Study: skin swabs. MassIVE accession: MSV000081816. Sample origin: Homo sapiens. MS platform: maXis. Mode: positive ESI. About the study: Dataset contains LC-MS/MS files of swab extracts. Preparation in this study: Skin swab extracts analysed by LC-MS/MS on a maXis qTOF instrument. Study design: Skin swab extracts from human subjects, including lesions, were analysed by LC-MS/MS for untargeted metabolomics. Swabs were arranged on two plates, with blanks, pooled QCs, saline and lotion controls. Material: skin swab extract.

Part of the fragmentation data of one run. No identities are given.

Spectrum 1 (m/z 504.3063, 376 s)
133.0880; 8 / 233.2008; 6 / 239.1488; 16 / 339.7206; 5 / 363.3113; 9 / 407.3328; 77 / 408.3423; 39 / 424.3607; 100 / 425.3651; 22 / 440.1516; 7 / 460.1738; 7 / 501.3404; 9 / 502.3349; 6 / 504.3098; 10

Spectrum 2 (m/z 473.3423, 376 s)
115.1085; 3 / 129.0910; 3 / 133.0853; 4 / 158.1067; 3 / 177.1100; 5 / 219.1300; 4 / 221.1350; 5 / 227.2016; 12 / 289.2817; 3 / 359.2030; 4 / 455.3544; 3 / 471.2861; 3 / 471.3286; 6 / 473.3423; 100

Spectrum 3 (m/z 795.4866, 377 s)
133.0819; 23 / 144.0759; 20 / 227.2011; 87 / 228.2038; 53 / 254.2452; 20 / 291.2308; 19 / 497.3619; 58 / 498.3539; 27 / 595.3282; 21 / 596.3378; 20 / 791.5039; 21 / 791.5485; 61 / 792.5608; 100 / 793.5335; 51

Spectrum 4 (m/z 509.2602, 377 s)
185.1905; 1 / 217.1039; 2 / 231.1317; 2 / 235.1446; 1 / 302.9597; 2 / 311.9916; 1 / 327.0406; 1 / 429.3182; 100 / 430.3224; 28 / 431.3276; 3 / 444.1397; 1 / 482.2699; 1 / 489.3243; 1 / 507.3065; 11

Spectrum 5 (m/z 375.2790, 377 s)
113.0949; 22 / 143.1040; 20 / 183.1721; 14 / 185.1305; 16 / 201.1300; 15 / 227.1972; 23 / 297.2570; 55 / 335.1893; 13 / 336.1672; 13 / 339.2653; 38 / 357.2756; 100 / 358.2834; 48 / 359.2836; 20 / 375.2831; 30

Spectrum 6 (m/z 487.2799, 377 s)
81.0704; 4 / 89.0610; 7 / 90.0609; 5 / 133.0845; 13 / 221.1429; 6 / 257.2399; 5 / 365.1468; 9 / 401.1613; 7 / 407.3357; 100 / 408.3382; 22 / 409.3401; 5 / 413.2809; 5 / 471.3326; 5 / 485.2849; 27

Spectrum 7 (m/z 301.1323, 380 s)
121.1018; 65 / 171.1135; 81 / 179.1083; 65 / 185.1332; 67 / 193.1205; 80 / 224.2170; 100 / 227.2102; 69 / 240.1443; 77 / 240.2357; 68 / 241.1913; 65 / 245.2242; 95 / 284.2646; 95 / 298.0147; 75 / 299.1801; 77

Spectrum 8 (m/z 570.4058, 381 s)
133.0854; 9 / 177.1116; 5 / 227.2005; 100 / 228.2037; 11 / 247.2010; 4 / 291.2261; 3 / 357.2256; 2 / 359.2888; 3 / 510.3869; 2 / 553.3965; 12 / 554.4009; 4 / 562.3427; 3 / 568.3727; 2 / 568.4083; 3

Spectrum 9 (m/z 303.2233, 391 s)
109.1003; 11 / 117.0691; 11 / 131.0873; 11 / 133.0997; 36 / 134.1048; 14 / 147.1151; 20 / 159.1160; 44 / 160.1206; 13 / 173.1310; 51 / 174.1334; 18 / 193.1246; 24 / 255.2113; 44 / 257.2229; 19 / 301.2173; 100

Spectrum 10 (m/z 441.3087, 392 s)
89.0599; 8 / 121.0642; 21 / 133.0848; 16 / 177.1106; 11 / 209.1166; 6 / 215.0845; 4 / 227.1295; 4 / 247.2028; 15 / 291.2315; 12 / 315.1807; 100 / 316.1845; 16 / 317.1906; 8 / 335.2550; 8 / 423.3260; 4

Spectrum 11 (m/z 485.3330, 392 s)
121.0628; 13 / 133.0850; 45 / 149.0955; 7 / 165.0930; 19 / 177.1091; 13 / 247.2049; 7 / 291.2340; 38 / 292.2379; 7 / 315.1840; 10 / 335.2500; 13 / 359.2065; 100 / 360.2079; 17 / 441.3186; 9 / 441.3412; 7

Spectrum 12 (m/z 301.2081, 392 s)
109.1005; 24 / 117.0711; 14 / 131.0851; 17 / 133.1006; 57 / 145.1009; 11 / 159.1173; 97 / 173.1315; 100 / 174.1351; 34 / 185.1320; 13 / 199.1474; 18 / 255.2117; 94 / 256.2136; 14 / 265.1924; 18 / 283.2096; 22

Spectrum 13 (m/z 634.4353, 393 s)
89.0575; 23 / 121.0639; 16 / 133.0857; 79 / 165.0892; 23 / 177.1098; 33 / 193.0517; 15 / 247.2072; 36 / 248.2122; 27 / 291.2332; 61 / 573.4064; 15 / 617.4273; 100 / 618.4376; 70 / 631.4268; 13 / 632.3544; 12

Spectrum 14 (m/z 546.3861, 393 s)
121.0677; 8 / 133.0843; 33 / 147.0783; 7 / 191.0983; 7 / 209.1199; 7 / 228.1225; 8 / 247.2034; 17 / 291.2296; 25 / 335.2587; 10 / 403.2313; 18 / 529.3755; 100 / 530.3750; 32 / 543.3685; 13 / 544.3720; 8

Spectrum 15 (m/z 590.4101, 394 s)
133.0851; 51 / 165.0926; 7 / 177.1121; 17 / 178.1172; 9 / 209.1180; 9 / 247.2018; 15 / 248.2085; 10 / 291.2301; 26 / 447.2599; 12 / 529.3837; 6 / 573.4001; 100 / 574.4039; 33 / 575.4052; 23 / 587.3954; 15

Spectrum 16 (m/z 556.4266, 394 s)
89.0620; 9 / 133.0851; 39 / 147.0995; 5 / 177.1117; 16 / 221.1388; 9 / 235.1534; 6 / 327.1953; 6 / 371.2272; 100 / 372.2307; 11 / 539.4162; 16 / 540.4255; 5 / 553.3625; 45 / 553.8862; 4 / 554.3699; 6

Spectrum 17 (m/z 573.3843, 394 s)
133.0862; 47 / 147.0801; 31 / 149.0948; 52 / 177.1118; 41 / 191.0945; 33 / 206.0583; 29 / 247.2025; 71 / 265.1538; 33 / 291.2231; 30 / 529.3732; 34 / 553.4337; 34 / 570.4576; 100 / 571.4210; 50 / 571.4583; 30

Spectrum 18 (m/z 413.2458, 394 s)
89.0611; 13 / 89.0884; 3 / 97.1012; 2 / 133.0867; 10 / 151.0968; 39 / 152.0960; 5 / 177.1138; 4 / 271.1586; 5 / 271.2675; 3 / 333.3000; 100 / 334.3020; 24 / 397.2905; 11 / 398.3156; 2 / 411.2549; 4

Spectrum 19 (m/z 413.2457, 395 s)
89.0576; 9 / 93.0709; 3 / 101.0544; 5 / 151.0974; 29 / 151.1933; 3 / 152.1261; 4 / 271.1545; 21 / 271.2620; 8 / 333.2982; 100 / 334.2452; 4 / 334.3033; 34 / 335.3072; 5 / 397.3059; 14 / 397.8622; 4

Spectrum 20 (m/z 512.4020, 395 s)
89.0581; 16 / 101.0605; 8 / 133.0851; 41 / 145.1200; 6 / 147.1019; 9 / 177.1135; 20 / 309.1883; 7 / 327.2036; 100 / 327.2528; 7 / 328.2013; 25 / 495.4028; 8 / 496.3920; 11 / 509.3350; 16 / 510.3416; 11

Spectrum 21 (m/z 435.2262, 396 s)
109.1051; 4 / 121.0648; 4 / 135.0760; 4 / 228.1226; 4 / 240.2290; 9 / 241.2266; 7 / 355.2828; 100 / 356.2841; 23 / 405.2459; 5 / 416.3154; 4 / 417.3379; 5 / 432.3328; 5 / 433.2551; 15 / 433.3487; 4

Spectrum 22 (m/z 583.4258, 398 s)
89.0575; 23 / 102.0700; 11 / 117.0904; 13 / 133.0855; 86 / 161.1142; 17 / 169.1985; 16 / 177.1141; 100 / 213.2191; 21 / 221.1372; 11 / 257.2508; 37 / 265.1624; 32 / 282.2797; 28 / 301.2727; 19 / 415.2646; 11

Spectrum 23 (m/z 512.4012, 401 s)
89.0601; 9 / 133.0853; 19 / 177.1119; 20 / 187.1488; 5 / 221.1379; 4 / 257.2473; 7 / 301.2733; 6 / 302.2765; 4 / 327.1992; 10 / 409.3131; 4 / 455.3058; 4 / 495.3887; 100 / 496.3936; 33 / 497.3927; 4

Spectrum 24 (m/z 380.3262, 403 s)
85.1031; 2 / 89.0610; 5 / 133.0851; 4 / 175.1441; 2 / 177.1155; 6 / 195.1205; 11 / 195.1631; 2 / 196.1357; 2 / 257.2523; 4 / 319.2833; 2 / 320.2930; 3 / 341.2202; 3 / 363.3103; 100 / 364.3148; 23

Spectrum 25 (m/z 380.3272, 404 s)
89.0608; 9 / 171.1297; 7 / 185.1317; 10 / 187.1579; 11 / 195.1253; 27 / 227.1816; 8 / 291.1639; 8 / 319.2852; 12 / 341.2137; 17 / 343.2157; 7 / 363.3131; 100 / 364.3095; 30 / 378.3268; 10 / 378.7162; 8

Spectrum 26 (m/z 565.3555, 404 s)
198.1330; 4 / 215.2014; 7 / 262.2148; 4 / 273.2396; 4 / 339.1698; 3 / 443.3361; 5 / 465.3833; 6 / 482.4026; 7 / 483.4127; 5 / 487.3605; 100 / 488.3685; 12 / 562.3712; 13 / 562.8727; 10 / 563.3647; 5

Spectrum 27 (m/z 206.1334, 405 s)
107.0822; 45 / 126.0864; 74 / 170.1110; 35 / 171.1222; 42 / 188.1289; 100 / 189.1274; 32 / 189.1729; 15

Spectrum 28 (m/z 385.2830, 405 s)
167.0758; 56 / 175.1228; 46 / 176.1034; 48 / 187.0247; 46 / 219.2041; 41 / 221.1428; 45 / 227.1280; 100 / 241.1540; 38 / 323.2734; 56 / 336.9207; 34 / 342.2689; 39 / 367.3108; 42 / 383.2679; 34 / 383.7121; 39

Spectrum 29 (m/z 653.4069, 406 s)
133.0848; 22 / 161.1180; 19 / 254.2375; 17 / 373.1912; 19 / 531.3876; 72 / 553.3103; 35 / 570.4612; 24 / 571.4545; 21 / 575.4155; 100 / 576.4180; 34 / 650.4244; 28 / 650.4721; 17 / 651.4134; 18 / 651.4904; 19

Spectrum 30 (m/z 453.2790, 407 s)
89.0612; 42 / 103.0748; 24 / 133.0903; 52 / 155.1023; 17 / 229.2081; 18 / 232.1411; 23 / 235.0831; 17 / 323.2232; 20 / 330.1895; 18 / 351.2008; 100 / 351.7041; 36 / 352.2009; 23 / 437.2378; 26 / 437.3299; 17

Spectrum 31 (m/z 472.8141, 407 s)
121.0653; 22 / 133.0857; 100 / 230.1505; 25 / 249.1821; 23 / 274.1503; 20 / 322.6731; 20 / 323.2514; 19 / 373.7100; 34 / 391.2019; 19 / 397.2724; 20 / 437.3367; 28 / 455.3491; 39 / 463.7892; 20 / 471.2835; 23

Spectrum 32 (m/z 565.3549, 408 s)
147.1039; 21 / 185.1987; 20 / 229.2150; 55 / 237.0748; 23 / 241.1113; 15 / 249.1712; 28 / 281.2418; 15 / 373.2256; 16 / 431.3341; 14 / 465.2450; 37 / 487.3594; 50 / 562.3696; 100 / 562.8684; 91 / 563.3712; 18

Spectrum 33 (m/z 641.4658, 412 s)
89.0587; 11 / 133.0868; 17 / 147.0997; 2 / 177.1102; 16 / 221.1386; 4 / 265.1670; 4 / 309.1883; 2 / 353.2198; 2 / 371.2299; 2 / 415.2510; 3 / 415.2767; 3 / 459.2789; 100 / 460.2865; 18 / 461.2798; 11

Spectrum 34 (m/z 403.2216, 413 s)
89.0594; 7 / 121.0651; 10 / 129.0171; 9 / 159.1252; 6 / 259.1548; 7 / 260.1588; 13 / 319.2290; 7 / 325.2293; 6 / 325.2716; 100 / 326.2699; 10 / 383.3393; 8 / 400.3069; 12 / 401.2670; 6 / 401.3384; 7

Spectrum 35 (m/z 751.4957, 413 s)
87.0449; 30 / 133.0841; 65 / 147.0972; 42 / 175.1366; 62 / 177.1149; 29 / 319.2112; 32 / 320.2045; 29 / 332.2106; 29 / 427.2137; 30 / 667.4059; 33 / 716.0838; 30 / 749.5014; 100 / 749.6598; 31 / 749.9807; 28

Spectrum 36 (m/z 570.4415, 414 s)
89.0595; 19 / 133.0862; 34 / 134.0902; 3 / 175.1109; 3 / 177.1120; 30 / 221.1413; 5 / 283.1730; 4 / 327.1992; 4 / 371.2286; 100 / 372.2323; 18 / 553.4327; 15 / 554.4361; 6 / 555.4214; 3 / 568.4081; 3

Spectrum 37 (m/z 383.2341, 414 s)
89.0744; 4 / 107.0695; 100 / 108.0722; 3 / 120.0641; 3 / 131.0876; 3 / 133.0887; 3 / 141.1608; 3 / 173.1299; 3 / 187.0255; 20 / 227.0328; 3 / 228.0910; 4 / 303.2909; 22 / 363.3167; 3 / 381.3288; 7

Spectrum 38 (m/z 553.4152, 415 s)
89.0584; 5 / 103.0799; 3 / 133.0842; 24 / 177.1119; 10 / 221.1376; 9 / 283.1711; 4 / 298.3457; 10 / 299.3539; 5 / 371.2267; 88 / 372.2309; 19 / 373.2293; 5 / 438.7745; 3 / 550.6255; 100 / 551.6323; 75

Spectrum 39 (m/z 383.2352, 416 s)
89.0625; 4 / 107.0699; 100 / 108.0755; 8 / 166.0960; 4 / 177.1151; 5 / 187.0221; 7 / 295.2217; 5 / 303.2390; 5 / 303.2863; 11 / 304.2931; 5 / 347.1963; 5 / 359.1905; 4 / 381.2756; 7 / 381.3425; 13

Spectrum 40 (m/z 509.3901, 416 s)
89.0588; 17 / 131.0654; 1 / 133.0858; 29 / 177.1125; 12 / 229.2255; 1 / 239.1442; 2 / 283.1773; 7 / 296.2966; 2 / 309.1900; 2 / 327.2021; 100 / 328.2055; 16 / 329.2126; 2 / 330.2376; 2 / 507.3352; 2

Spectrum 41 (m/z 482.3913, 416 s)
89.0596; 9 / 133.0843; 9 / 177.1091; 7 / 185.1922; 2 / 195.1212; 2 / 221.1349; 2 / 229.2136; 2 / 239.1513; 2 / 283.1760; 100 / 284.1799; 8 / 285.1720; 2 / 465.3766; 15 / 466.3767; 7 / 480.2921; 3

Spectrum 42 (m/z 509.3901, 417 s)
89.0580; 11 / 103.0757; 4 / 133.0864; 32 / 177.1122; 12 / 178.1092; 4 / 221.1372; 4 / 239.1584; 7 / 283.1776; 19 / 327.2009; 100 / 328.2044; 22 / 411.3084; 5 / 462.1792; 6 / 507.1719; 4 / 507.3293; 4

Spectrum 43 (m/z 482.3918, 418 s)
89.0606; 3 / 103.0746; 5 / 103.0919; 3 / 133.0884; 10 / 147.0993; 3 / 171.1830; 3 / 177.1115; 7 / 221.1354; 3 / 283.1745; 100 / 284.1768; 11 / 465.3783; 13 / 466.3840; 6 / 480.2939; 4 / 480.7913; 3

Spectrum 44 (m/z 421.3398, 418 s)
85.0999; 6 / 121.0986; 6 / 130.0819; 5 / 133.0871; 14 / 177.1087; 7 / 195.1217; 6 / 228.1649; 7 / 239.1489; 100 / 240.1553; 9 / 241.1514; 5 / 250.2216; 5 / 325.2874; 8 / 326.2839; 6 / 377.3281; 9

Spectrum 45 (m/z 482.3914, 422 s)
89.0587; 4 / 133.0858; 8 / 177.1163; 3 / 221.1562; 3 / 265.1722; 3 / 271.2633; 4 / 272.2771; 3 / 283.1746; 15 / 315.2831; 3 / 378.3276; 4 / 401.2462; 3 / 465.3774; 100 / 466.3803; 33 / 467.3860; 6

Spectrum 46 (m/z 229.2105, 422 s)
83.0845; 89 / 89.0591; 60 / 104.0827; 100 / 121.1077; 73 / 147.0563; 71 / 153.1253; 78 / 159.1385; 51 / 179.0487; 60 / 187.1466; 60 / 204.9750; 72

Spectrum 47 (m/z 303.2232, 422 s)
97.1038; 55 / 98.1027; 46 / 109.1010; 48 / 110.1059; 50 / 121.0997; 46 / 135.1190; 83 / 149.1328; 81 / 201.1572; 75 / 251.2006; 41 / 257.2288; 100 / 258.2317; 45 / 259.1720; 45 / 285.2189; 57 / 301.2155; 38

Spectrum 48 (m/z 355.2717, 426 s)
101.0397; 7 / 113.0783; 14 / 131.0884; 24 / 135.1200; 6 / 137.0747; 8 / 152.0844; 7 / 167.1738; 8 / 200.1540; 7 / 296.3048; 7 / 313.2906; 17 / 331.3039; 100 / 332.3066; 17 / 338.3403; 10 / 353.2844; 10

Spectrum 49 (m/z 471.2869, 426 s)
86.1038; 2 / 89.0574; 6 / 97.1023; 2 / 133.0861; 6 / 151.1035; 3 / 177.1140; 2 / 195.1223; 17 / 196.1290; 5 / 286.2805; 2 / 373.2134; 2 / 391.3416; 100 / 392.3450; 26 / 393.3463; 7 / 469.3328; 2

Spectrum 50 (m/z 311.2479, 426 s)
169.1045; 100 / 195.1606; 26 / 234.2297; 47 / 235.0184; 75 / 275.2772; 57

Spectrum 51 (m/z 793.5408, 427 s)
221.1376; 45 / 343.2018; 39 / 348.2680; 40 / 453.3128; 49 / 493.2893; 72 / 515.2530; 48 / 547.3664; 74 / 586.1863; 51 / 683.8439; 55 / 789.6330; 51 / 790.4882; 52 / 790.6113; 100 / 791.4962; 45 / 791.5544; 49

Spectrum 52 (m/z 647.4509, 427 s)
116.0794; 42 / 125.1635; 41 / 194.0574; 46 / 205.1430; 38 / 207.0218; 48 / 229.2168; 46 / 241.9345; 38 / 276.2076; 42 / 282.2870; 45 / 333.2189; 48 / 399.2677; 38 / 486.2739; 43 / 645.2885; 40 / 645.4035; 100

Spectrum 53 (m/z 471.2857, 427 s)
89.0586; 5 / 133.0866; 8 / 175.1497; 2 / 177.1113; 2 / 179.1179; 1 / 195.1230; 15 / 285.2782; 4 / 391.3428; 100 / 391.4002; 2 / 392.3472; 36 / 393.3442; 4 / 394.3482; 2 / 404.1881; 2 / 469.3293; 1

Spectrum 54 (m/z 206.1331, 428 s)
76.0741; 5 / 102.0579; 13 / 122.0603; 4 / 165.9954; 2 / 188.1302; 4 / 189.1289; 5 / 206.1370; 100

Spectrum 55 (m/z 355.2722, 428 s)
83.0462; 29 / 95.0143; 24 / 107.0716; 20 / 111.1139; 28 / 126.0751; 21 / 167.0948; 23 / 230.1389; 23 / 295.2908; 29 / 313.2906; 45 / 331.3043; 100 / 332.3006; 64 / 338.3453; 37 / 341.8721; 27 / 349.3152; 25

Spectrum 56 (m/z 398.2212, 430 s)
119.0844; 33 / 149.0295; 100 / 150.0309; 33 / 212.1100; 35 / 239.0937; 29 / 240.1027; 68 / 254.1019; 28 / 268.1100; 58 / 269.0995; 48 / 283.2310; 34 / 296.1254; 30 / 381.1147; 43 / 381.3276; 32 / 383.1176; 30

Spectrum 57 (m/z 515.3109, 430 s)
87.0421; 5 / 89.0602; 5 / 133.0876; 28 / 239.1492; 20 / 241.2606; 4 / 244.1806; 4 / 347.2452; 5 / 371.2582; 4 / 435.3119; 5 / 435.3687; 100 / 436.3717; 21 / 437.3702; 6 / 513.3176; 4 / 513.3598; 12

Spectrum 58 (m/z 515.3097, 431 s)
101.0592; 4 / 133.0857; 7 / 177.1086; 6 / 185.1344; 3 / 239.1486; 7 / 285.2372; 3 / 398.2737; 4 / 417.2440; 4 / 429.2975; 3 / 435.3666; 100 / 436.3699; 40 / 475.3318; 5 / 504.9614; 4 / 513.3535; 8

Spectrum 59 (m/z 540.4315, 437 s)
133.0856; 40 / 177.1118; 9 / 177.1426; 6 / 221.1341; 8 / 239.1563; 9 / 265.1903; 7 / 283.1734; 6 / 309.1909; 5 / 327.2015; 100 / 328.2007; 6 / 420.3477; 6 / 458.3605; 8 / 523.4221; 18 / 524.4202; 8

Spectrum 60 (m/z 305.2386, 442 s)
125.1297; 21 / 127.1090; 8 / 135.1105; 9 / 149.1342; 22 / 163.1482; 10 / 177.1637; 9 / 205.1896; 10 / 207.1371; 9 / 259.2404; 100 / 260.2466; 26 / 269.2225; 9 / 287.2478; 9 / 289.2363; 9 / 303.2281; 23
